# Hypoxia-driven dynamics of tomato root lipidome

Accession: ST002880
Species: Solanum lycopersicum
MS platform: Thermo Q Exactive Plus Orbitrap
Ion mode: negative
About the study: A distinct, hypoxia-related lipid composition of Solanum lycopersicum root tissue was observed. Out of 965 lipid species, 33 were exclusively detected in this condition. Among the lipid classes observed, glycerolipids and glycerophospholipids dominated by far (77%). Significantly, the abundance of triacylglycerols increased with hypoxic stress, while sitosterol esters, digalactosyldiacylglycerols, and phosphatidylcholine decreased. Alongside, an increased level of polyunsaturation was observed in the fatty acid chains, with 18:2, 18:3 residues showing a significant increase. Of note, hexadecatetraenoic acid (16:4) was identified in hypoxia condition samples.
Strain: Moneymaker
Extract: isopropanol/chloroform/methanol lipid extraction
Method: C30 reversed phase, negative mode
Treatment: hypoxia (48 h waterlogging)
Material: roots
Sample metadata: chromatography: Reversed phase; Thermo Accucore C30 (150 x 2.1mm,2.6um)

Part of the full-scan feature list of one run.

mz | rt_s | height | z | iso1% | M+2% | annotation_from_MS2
190.928 | 4 | 3.7e6 | - | - | - |
132.867 | 4 | 1.9e6 | - | - | - |
146.938 | 4 | 9.9e5 | - | - | - |
112.984 | 15 | 8.6e6 | - | - | - |
118.923 | 23 | 8.1e5 | - | - | - |
144.922 | 29 | 9.4e6 | - | - | - |
112.984 | 31 | 8.8e6 | - | - | - |
187.097 | 31 | 3.6e6 | 1 | 10 | - |
173.081 | 31 | 2.3e6 | 1 | 8 | - |
145.050 | 31 | 2.0e6 | 1 | 6 | - |
159.065 | 31 | 1.5e6 | - | - | - |
131.034 | 31 | 1.4e6 | - | - | - |
117.018 | 31 | 8.3e5 | - | - | - |
212.910 | 34 | 1.1e6 | - | - | - |
144.922 | 38 | 1.1e7 | 1 | 1 | 1 |
100.932 | 38 | 2.3e6 | - | - | - |
189.920 | 40 | 1.5e6 | 1 | 1 | 2 |
113.925 | 43 | 6.3e5 | - | - | - |
187.097 | 43 | 1.0e6 | 1 | 10 | - |
100.932 | 47 | 2.6e6 | - | - | - |
173.925 | 48 | 1.0e6 | - | - | - |
115.919 | 48 | 1.4e7 | 1 | 0 | 7 |
144.922 | 48 | 1.2e7 | - | - | - |
116.927 | 48 | 7.6e6 | 1 | 0 | 15 |
132.922 | 48 | 4.1e6 | - | - | - |
193.926 | 48 | 2.8e6 | 1 | 3 | - |
192.928 | 48 | 1.8e6 | 1 | 3 | 38 |
116.920 | 48 | 1.6e6 | - | - | - |
145.923 | 48 | 1.5e6 | - | - | - |
149.936 | 48 | 9.2e5 | - | - | - |
145.930 | 48 | 7.4e5 | - | - | - |
319.029 | 50 | 1.8e6 | - | - | - |
134.893 | 50 | 1.8e6 | - | - | - |
112.984 | 53 | 3.9e7 | 1 | 2 | 1 |
269.044 | 53 | 2.0e7 | 1 | 9 | 32 |
241.012 | 53 | 1.6e7 | 1 | 8 | 31 |
128.958 | 53 | 1.3e7 | 1 | 2 | 8 |
102.955 | 53 | 4.8e6 | - | - | - |
208.985 | 53 | 4.3e6 | 1 | 6 | 31 |
173.008 | 53 | 3.0e6 | 1 | 6 | - |
180.972 | 53 | 2.6e6 | 1 | 4 | - |
118.929 | 53 | 2.5e6 | - | - | - |
104.953 | 53 | 1.9e6 | - | - | - |
108.901 | 53 | 1.9e6 | - | - | - |
491.141 | 53 | 1.6e6 | 1 | 23 | - | Gaultherin, C19H26O12 [M+HCOO]-
142.998 | 53 | 1.4e6 | - | - | - |
191.019 | 53 | 1.4e6 | - | - | - |
248.961 | 53 | 1.3e6 | - | - | - |
110.898 | 53 | 1.2e6 | - | - | - |
196.946 | 53 | 1.2e6 | - | - | - |
541.116 | 53 | 1.1e6 | 1 | 29 | - |
254.906 | 53 | 9.5e5 | - | - | - |
226.996 | 53 | 8.7e5 | - | - | - |
481.112 | 53 | 8.7e5 | 1 | 25 | 26 |
111.007 | 53 | 8.6e5 | - | - | - |
358.083 | 53 | 8.6e5 | - | - | - |
170.943 | 53 | 8.0e5 | - | - | - |
131.034 | 53 | 7.9e5 | - | - | - |
120.926 | 53 | 7.9e5 | - | - | - |
238.932 | 53 | 7.8e5 | - | - | - |
439.117 | 53 | 7.6e5 | 1 | 18 | 27 | C21H24ClO8-
483.070 | 53 | 7.3e5 | 1 | 26 | 38 |
328.119 | 53 | 6.6e5 | - | - | - | C18H18NO5-
431.099 | 53 | 6.4e5 | 1 | 28 | - |
345.075 | 53 | 6.3e5 | 1 | 27 | 38 |
279.072 | 55 | 2.5e7 | 1 | 11 | 2 |
251.041 | 55 | 1.4e7 | 1 | 9 | 2 |
219.014 | 55 | 1.2e7 | 1 | 8 | 2 |
129.018 | 55 | 3.6e6 | 1 | 6 | - |
332.059 | 55 | 2.9e6 | 1 | 12 | 37 |
205.035 | 55 | 1.8e6 | 1 | 7 | - |
129.054 | 55 | 1.5e6 | 1 | 8 | - |
264.935 | 55 | 1.3e6 | - | - | - |
407.156 | 55 | 9.1e5 | 1 | 22 | - | C17H27O11-
319.067 | 55 | 6.5e5 | - | - | - |
233.067 | 58 | 5.9e6 | 1 | 9 | - |
161.023 | 60 | 5.2e6 | 1 | 11 | 31 |
342.088 | 60 | 4.0e6 | 1 | 15 | - | C12H16N5O5S-
447.094 | 60 | 3.7e6 | 1 | 24 | 6 |
137.023 | 60 | 2.8e6 | 1 | 7 | - |
355.104 | 60 | 2.3e6 | 1 | 16 | - |
173.081 | 60 | 1.9e6 | 1 | 8 | - |
449.146 | 60 | 1.2e6 | 1 | 23 | - | C22H25O10-
312.124 | 60 | 1.1e6 | - | - | - |
134.046 | 60 | 1.1e6 | - | - | - |
282.114 | 60 | 9.3e5 | - | - | - |
321.146 | 60 | 8.1e5 | - | - | - |
309.120 | 60 | 8.0e5 | - | - | - |
433.209 | 60 | 7.2e5 | - | - | - |
228.160 | 60 | 6.5e5 | - | - | - |
431.193 | 60 | 6.5e5 | - | - | - |
403.140 | 60 | 6.5e5 | - | - | - |
227.092 | 60 | 6.3e5 | - | - | - |
447.188 | 60 | 6.2e5 | - | - | - |
121.028 | 61 | 1.9e7 | 1 | 8 | - |
539.099 | 61 | 5.4e6 | 1 | 34 | - |
429.169 | 61 | 5.4e6 | 1 | 22 | 29 |
537.083 | 61 | 5.1e6 | 1 | 35 | - |
553.115 | 61 | 3.4e6 | 1 | 34 | - | C31H21O10-
187.097 | 61 | 3.3e6 | 1 | 9 | - |
211.097 | 61 | 2.8e6 | - | - | - |
417.214 | 61 | 2.2e6 | 1 | 16 | - |
327.218 | 61 | 2.0e6 | - | - | - |
171.102 | 61 | 1.9e6 | - | - | - |
236.093 | 61 | 1.3e6 | - | - | - |
242.176 | 61 | 1.1e6 | - | - | - |
147.044 | 61 | 1.1e6 | - | - | - |
323.187 | 61 | 1.1e6 | - | - | - | C18H27O5-
479.214 | 61 | 1.1e6 | 1 | 26 | - | C21H35O12-
131.070 | 61 | 1.0e6 | - | - | - |
201.113 | 61 | 1.0e6 | - | - | - |
320.223 | 61 | 9.6e5 | - | - | - |
199.097 | 61 | 9.5e5 | - | - | - |
467.214 | 61 | 9.2e5 | 1 | 20 | - |
341.197 | 61 | 8.6e5 | 1 | 21 | - |
159.065 | 61 | 8.4e5 | - | - | - |
151.039 | 61 | 8.1e5 | - | - | - |
171.065 | 61 | 7.6e5 | - | - | - |
189.113 | 61 | 6.4e5 | - | - | - |
285.041 | 61 | 6.3e5 | - | - | - |
555.131 | 61 | 6.3e5 | 1 | 35 | - |
265.145 | 61 | 6.2e5 | - | - | - |
493.230 | 61 | 6.2e5 | - | - | - |
315.128 | 63 | 1.1e7 | 1 | 16 | 5 |
185.081 | 63 | 6.2e6 | 1 | 10 | - |
138.019 | 63 | 5.1e6 | - | - | - |
481.229 | 63 | 4.6e6 | 1 | 25 | - |
219.175 | 63 | 3.1e6 | - | - | - |
551.099 | 63 | 2.6e6 | 1 | 32 | - |
329.234 | 63 | 2.6e6 | 1 | 19 | - |
325.202 | 63 | 2.1e6 | 1 | 22 | - | C18H29O5-
145.086 | 63 | 1.7e6 | - | - | - |
241.087 | 63 | 1.6e6 | 1 | 21 | 14 |
235.170 | 63 | 1.5e6 | - | - | - | C15H23O2-
215.129 | 63 | 1.2e6 | - | - | - |
307.155 | 63 | 1.2e6 | - | - | - |
297.171 | 63 | 9.4e5 | - | - | - | C16H25O5-
255.124 | 63 | 7.5e5 | - | - | - | C13H19O5-
197.081 | 63 | 6.3e5 | - | - | - |
483.245 | 64 | 2.4e6 | 1 | 23 | - | C21H39O12-
115.075 | 64 | 1.6e6 | - | - | - |
159.102 | 64 | 1.6e6 | - | - | - |
169.086 | 64 | 1.5e6 | - | - | - |
317.161 | 64 | 1.4e6 | 1 | 14 | - |
295.155 | 64 | 8.0e5 | - | - | - | C16H23O5-
135.029 | 64 | 6.3e5 | - | - | - |
175.024 | 66 | 1.6e7 | 1 | 7 | 1 |
221.082 | 66 | 7.6e6 | 1 | 13 | - |
116.927 | 66 | 3.6e6 | - | - | - |
173.117 | 66 | 2.7e6 | 1 | 9 | - |
701.355 | 66 | 2.2e6 | 1 | 43 | 13 |
709.327 | 66 | 1.3e6 | - | - | - |
227.129 | 66 | 1.2e6 | 1 | 13 | - | C12H19O4-
152.034 | 66 | 1.1e6 | - | - | - |
287.150 | 66 | 1.1e6 | 1 | 16 | - |
615.281 | 66 | 9.2e5 | 1 | 36 | - |
329.176 | 66 | 9.0e5 | 1 | 29 | - |
657.025 | 66 | 7.7e5 | 1 | 15 | - |
711.361 | 66 | 7.1e5 | - | - | - |
229.144 | 66 | 7.0e5 | - | - | - |
439.197 | 67 | 1.9e7 | 1 | 24 | 4 |
507.185 | 67 | 7.3e6 | 1 | 27 | 5 |
553.175 | 67 | 4.0e6 | 1 | 40 | 8 |
253.145 | 67 | 1.4e6 | 1 | 15 | - | C14H21O4-
199.076 | 67 | 8.3e5 | - | - | - |
239.071 | 67 | 6.7e5 | - | - | - |
223.134 | 69 | 1.2e7 | 1 | 13 | - |
687.375 | 69 | 3.3e6 | 1 | 38 | - |
345.171 | 69 | 3.0e6 | 1 | 17 | - |
567.130 | 69 | 1.8e6 | 1 | 30 | - |
393.192 | 69 | 1.4e6 | - | - | - |
193.086 | 69 | 1.3e6 | - | - | - |
269.140 | 69 | 7.8e5 | - | - | - |
661.359 | 69 | 6.8e5 | - | - | - |
293.176 | 71 | 9.1e7 | 1 | 18 | 2 | C17H25O4-
587.359 | 71 | 4.5e6 | - | - | - |
236.105 | 71 | 4.0e6 | 1 | 9 | - |
407.169 | 71 | 3.6e6 | 1 | 25 | - |
609.104 | 71 | 3.2e6 | 1 | 42 | - |
339.181 | 71 | 3.1e6 | 1 | 19 | - |
309.171 | 71 | 2.9e6 | 1 | 17 | - |
221.154 | 71 | 2.7e6 | 1 | 20 | - |
565.114 | 71 | 2.7e6 | 1 | 43 | - |
681.298 | 71 | 2.4e6 | 1 | 34 | 8 | C30H49O17-
187.133 | 71 | 2.3e6 | 1 | 13 | - |
561.344 | 71 | 1.7e6 | 1 | 38 | - |
343.155 | 71 | 1.7e6 | 1 | 23 | 36 |
223.170 | 71 | 1.6e6 | 1 | 15 | - |
251.165 | 71 | 1.6e6 | 1 | 14 | - |
387.287 | 71 | 1.6e6 | - | - | - |
220.146 | 71 | 1.5e6 | 1 | 16 | - |
611.120 | 71 | 1.5e6 | 1 | 37 | 9 |
241.144 | 71 | 1.4e6 | 1 | 13 | - |
141.091 | 71 | 1.3e6 | 1 | 8 | - |
438.099 | 71 | 7.9e5 | 1 | 29 | - |
209.118 | 71 | 7.2e5 | - | - | - |
453.159 | 71 | 7.2e5 | 1 | 29 | - |
265.148 | 72 | 6.5e7 | 1 | 12 | 4 |
267.160 | 72 | 1.6e7 | 1 | 16 | 1 | C15H23O4-
112.984 | 72 | 1.4e7 | - | - | - |
239.129 | 72 | 9.2e6 | 1 | 14 | - | C13H19O4-
311.223 | 72 | 7.1e6 | 1 | 21 | 3 | C18H31O4-
329.161 | 72 | 4.4e6 | 1 | 20 | 3 |
309.207 | 72 | 3.9e6 | 1 | 21 | - | C18H29O4-
297.153 | 72 | 1.6e6 | 1 | 16 | - |
331.176 | 72 | 1.2e6 | 1 | 16 | - |
195.138 | 72 | 8.5e5 | 1 | 15 | - |
116.906 | 74 | 1.7e7 | 1 | 1 | 104 |
120.900 | 74 | 6.1e6 | - | - | - |
277.184 | 74 | 1.3e6 | - | - | - |
313.166 | 74 | 1.2e6 | 1 | 20 | - |
447.275 | 74 | 7.3e5 | 1 | 31 | - |
122.897 | 74 | 6.9e5 | - | - | - |
179.107 | 75 | 6.2e7 | 1 | 12 | - |
225.113 | 75 | 3.2e6 | 1 | 14 | - |
359.223 | 75 | 8.2e5 | - | - | - |
301.166 | 77 | 1.0e6 | 1 | 16 | - | C15H25O6-
255.160 | 77 | 6.4e5 | 1 | 21 | - | C14H23O4-
174.955 | 79 | 1.2e6 | - | - | - |
293.140 | 79 | 1.1e6 | 1 | 18 | - |
440.193 | 82 | 2.4e6 | 1 | 21 | 4 | C21H30NO9-
508.180 | 82 | 1.5e6 | 1 | 22 | 5 |
394.187 | 82 | 1.4e6 | 1 | 24 | - | C20H28NO7-
441.177 | 82 | 1.4e6 | 1 | 23 | - |
509.164 | 82 | 1.2e6 | 1 | 20 | 6 |
555.154 | 82 | 7.0e5 | 1 | 33 | - |
395.171 | 82 | 6.5e5 | 1 | 26 | - |
237.149 | 88 | 1.2e6 | 1 | 14 | - |
359.208 | 90 | 2.9e6 | 1 | 19 | - |
112.984 | 91 | 2.1e7 | - | - | - |
100.932 | 91 | 4.0e6 | - | - | - |
302.046 | 91 | 7.4e5 | 1 | 16 | - |
257.049 | 91 | 6.6e5 | - | - | - |
173.925 | 95 | 6.3e5 | - | - | - |
149.936 | 101 | 1.4e6 | - | - | - |
133.922 | 101 | 7.7e5 | - | - | - |
193.926 | 103 | 4.3e6 | - | - | - |
192.928 | 103 | 2.6e6 | - | - | - |
187.097 | 103 | 2.5e6 | 1 | 10 | - |
173.081 | 103 | 1.5e6 | 1 | 9 | - |
145.050 | 103 | 1.3e6 | 1 | 6 | - |
159.065 | 103 | 9.6e5 | - | - | - |
131.034 | 103 | 9.0e5 | - | - | - |
194.924 | 104 | 1.0e6 | - | - | - |
121.028 | 107 | 1.7e6 | 1 | 8 | - |
117.018 | 107 | 6.5e5 | - | - | - |
100.932 | 109 | 5.7e6 | - | - | - |
159.975 | 109 | 1.9e6 | - | - | - |
113.925 | 109 | 1.2e6 | - | - | - |
309.174 | 109 | 9.3e5 | 1 | 18 | - |
114.933 | 109 | 6.2e5 | - | - | - |
293.179 | 111 | 7.2e6 | 1 | 14 | 4 |
233.154 | 111 | 3.3e6 | 1 | 16 | 1 |
311.169 | 111 | 1.3e6 | 1 | 19 | - |
118.923 | 111 | 1.2e6 | - | - | - |
325.184 | 111 | 1.0e6 | 1 | 22 | 5 | C18H29O3S-
221.154 | 111 | 7.3e5 | - | - | - |
101.932 | 111 | 7.0e5 | - | - | - |
133.922 | 114 | 8.1e5 | - | - | - |
114.933 | 114 | 7.0e5 | - | - | - |
564.331 | 136 | 1.4e6 | 1 | 32 | 7 | LPC 18:2, C26H50NO7P [M+HCOO]-
476.278 | 143 | 2.1e6 | 1 | 29 | 4 | C23H44NO7P [M-H]-
189.920 | 147 | 2.2e6 | - | - | - |
118.923 | 147 | 1.5e6 | - | - | - |
134.893 | 147 | 1.5e6 | - | - | - |
145.930 | 147 | 1.2e6 | - | - | - |
173.925 | 147 | 9.8e5 | 1 | 3 | - |
133.922 | 147 | 7.7e5 | - | - | - |
114.933 | 147 | 6.2e5 | - | - | - |
293.176 | 149 | 9.0e5 | 1 | 18 | - | C17H25O4-
133.922 | 159 | 7.5e5 | - | - | - |
451.285 | 162 | 9.2e6 | 1 | 32 | 5 |
190.928 | 162 | 1.1e6 | - | - | - |
231.931 | 162 | 8.4e5 | - | - | - |
112.984 | 165 | 1.6e7 | - | - | - |
497.291 | 165 | 2.6e6 | 1 | 33 | 8 | C30H41O6-
149.936 | 167 | 1.2e6 | - | - | - |
540.331 | 184 | 3.5e6 | 1 | 27 | 5 |
452.278 | 192 | 4.3e6 | 1 | 21 | 3 |
100.932 | 194 | 4.9e6 | - | - | - |
144.922 | 198 | 1.8e7 | - | - | - |
100.932 | 200 | 5.2e6 | - | - | - |
573.390 | 200 | 3.3e6 | 1 | 26 | 6 |
485.338 | 210 | 6.0e6 | 1 | 25 | 5 |
100.932 | 211 | 5.1e6 | - | - | - |
295.228 | 211 | 9.0e5 | 1 | 23 | - |
321.211 | 211 | 7.7e5 | 1 | 16 | - |
113.925 | 213 | 1.2e6 | - | - | - |
117.935 | 214 | 8.9e5 | - | - | - |
101.932 | 214 | 6.3e5 | - | - | - |
219.175 | 218 | 5.3e7 | 1 | 16 | 1 |
265.181 | 218 | 1.9e6 | 1 | 17 | - | C16H25O3-
554.347 | 218 | 1.3e6 | 1 | 28 | 6 |
134.893 | 218 | 1.3e6 | - | - | - |
118.923 | 221 | 1.2e6 | - | - | - |
133.922 | 221 | 8.4e5 | - | - | - |
199.850 | 228 | 1.2e6 | 1 | 24 | 8 |
145.923 | 230 | 2.2e6 | - | - | - |
303.899 | 230 | 1.2e6 | - | - | - |
118.923 | 231 | 1.2e6 | - | - | - |
466.294 | 231 | 1.1e6 | 1 | 24 | 4 | LPE 17:0, C22H46NO7P [M-H]-
142.928 | 231 | 9.3e5 | - | - | - |
133.922 | 235 | 9.3e5 | - | - | - |
100.932 | 236 | 5.6e6 | - | - | - |
113.925 | 236 | 1.2e6 | - | - | - |
114.933 | 236 | 6.5e5 | - | - | - |
112.984 | 245 | 1.8e7 | - | - | - |
160.973 | 247 | 7.8e5 | - | - | - |
149.936 | 250 | 1.3e6 | - | - | - |
438.135 | 252 | 7.0e5 | 1 | 29 | - |
293.212 | 252 | 6.5e5 | 1 | 22 | - |
133.922 | 257 | 7.9e5 | - | - | - |
422.140 | 260 | 3.9e6 | 1 | 28 | 4 |
377.143 | 260 | 2.6e6 | 1 | 20 | 4 |
277.217 | 260 | 9.9e5 | 1 | 19 | - |
100.932 | 261 | 5.1e6 | - | - | - |
271.228 | 261 | 4.0e6 | 1 | 19 | 2 |
133.922 | 261 | 7.9e5 | - | - | - |
113.925 | 268 | 1.1e6 | - | - | - |
117.918 | 268 | 7.1e5 | - | - | - |
144.922 | 277 | 1.6e7 | - | - | - |
112.984 | 278 | 1.5e7 | - | - | - |
113.925 | 283 | 1.2e6 | - | - | - |
118.923 | 284 | 1.0e6 | - | - | - |
118.923 | 298 | 1.1e6 | - | - | - |
118.923 | 306 | 1.1e6 | - | - | - |
133.922 | 309 | 8.7e5 | - | - | - |
112.984 | 317 | 1.7e7 | - | - | - |
100.932 | 319 | 7.0e6 | - | - | - |
133.922 | 320 | 1.0e6 | - | - | - |
113.925 | 323 | 1.4e6 | - | - | - |
115.919 | 331 | 3.7e7 | - | - | - |
116.927 | 331 | 1.9e7 | 1 | 0 | 1 |
132.922 | 331 | 1.2e7 | - | - | - |
116.920 | 331 | 4.2e6 | 1 | 8 | - |
258.901 | 331 | 4.2e6 | - | - | - |
279.233 | 331 | 2.5e6 | 1 | 20 | 2 |
117.927 | 331 | 2.2e6 | 1 | 6 | 2 |
200.858 | 331 | 2.0e6 | - | - | - |
134.893 | 331 | 1.9e6 | - | - | - |
117.935 | 331 | 1.6e6 | - | - | - |
133.922 | 331 | 1.3e6 | - | - | - |
117.918 | 331 | 1.1e6 | - | - | - |
259.901 | 331 | 9.9e5 | - | - | - |
114.933 | 331 | 9.4e5 | - | - | - |
339.233 | 331 | 6.5e5 | - | - | - |
158.974 | 333 | 6.1e7 | 1 | 3 | 3 |
379.158 | 333 | 1.1e7 | 1 | 26 | 3 |
159.975 | 333 | 6.9e6 | 1 | 9 | 1 |
156.980 | 333 | 3.0e6 | 1 | 4 | 13 |
113.925 | 333 | 1.9e6 | - | - | - |
377.164 | 333 | 6.2e5 | 1 | 21 | - |
424.156 | 335 | 4.3e6 | 1 | 27 | 5 |
101.932 | 335 | 1.1e6 | 1 | 7 | - |
325.239 | 335 | 9.5e5 | 1 | 18 | - | C19H33O4-
538.133 | 335 | 8.0e5 | 1 | 48 | 12 |
658.391 | 335 | 6.7e5 | 1 | 41 | 10 |
144.922 | 344 | 1.8e7 | - | - | - |
189.920 | 344 | 1.5e6 | - | - | - |
100.932 | 347 | 5.6e6 | - | - | - |
118.923 | 350 | 1.1e6 | - | - | - |
133.922 | 356 | 7.5e5 | - | - | - |
100.932 | 366 | 5.2e6 | - | - | - |
144.922 | 375 | 1.6e7 | - | - | - |
133.922 | 381 | 8.6e5 | - | - | - |
118.923 | 389 | 1.1e6 | - | - | - |
303.899 | 389 | 1.0e6 | - | - | - |
133.922 | 390 | 8.8e5 | - | - | - |
112.984 | 395 | 1.9e7 | - | - | - |
100.932 | 398 | 5.8e6 | - | - | - |
255.233 | 406 | 7.0e5 | 1 | 20 | - |
158.974 | 408 | 5.2e7 | 1 | 3 | 3 |
116.927 | 408 | 1.5e7 | 1 | 0 | 1 |
355.158 | 408 | 9.6e6 | 1 | 21 | 2 |
100.932 | 408 | 7.2e6 | - | - | - |
159.975 | 408 | 5.7e6 | 1 | 10 | 1 |
400.156 | 408 | 3.0e6 | 1 | 23 | - |
156.980 | 408 | 2.6e6 | 1 | 3 | 13 |
134.893 | 408 | 1.3e6 | - | - | - |
133.922 | 408 | 1.2e6 | - | - | - |
514.133 | 408 | 8.8e5 | 1 | 39 | 10 |
117.918 | 408 | 7.8e5 | - | - | - |
339.233 | 408 | 6.9e5 | 1 | 26 | - |
101.932 | 409 | 1.0e6 | - | - | - |
100.932 | 424 | 5.3e6 | - | - | - |
426.172 | 425 | 1.7e6 | 1 | 31 | 5 |
381.174 | 425 | 1.5e6 | 1 | 21 | 3 |
112.984 | 427 | 2.0e7 | - | - | - |
133.922 | 430 | 8.5e5 | - | - | - |
113.925 | 435 | 1.2e6 | - | - | - |
303.899 | 435 | 1.0e6 | 1 | 24 | 8 |
144.922 | 437 | 1.7e7 | - | - | - |
100.932 | 437 | 6.0e6 | - | - | - |
212.910 | 437 | 1.9e6 | - | - | - |
499.364 | 437 | 1.4e6 | 1 | 31 | 6 | C28H51O7-
133.922 | 437 | 8.9e5 | - | - | - |
134.894 | 437 | 8.5e5 | - | - | - |
114.933 | 437 | 6.6e5 | - | - | - |
508.341 | 440 | 1.0e6 | 1 | 27 | 6 | LPE 20:0, C25H52NO7P [M-H]-
112.984 | 451 | 2.0e7 | - | - | - |
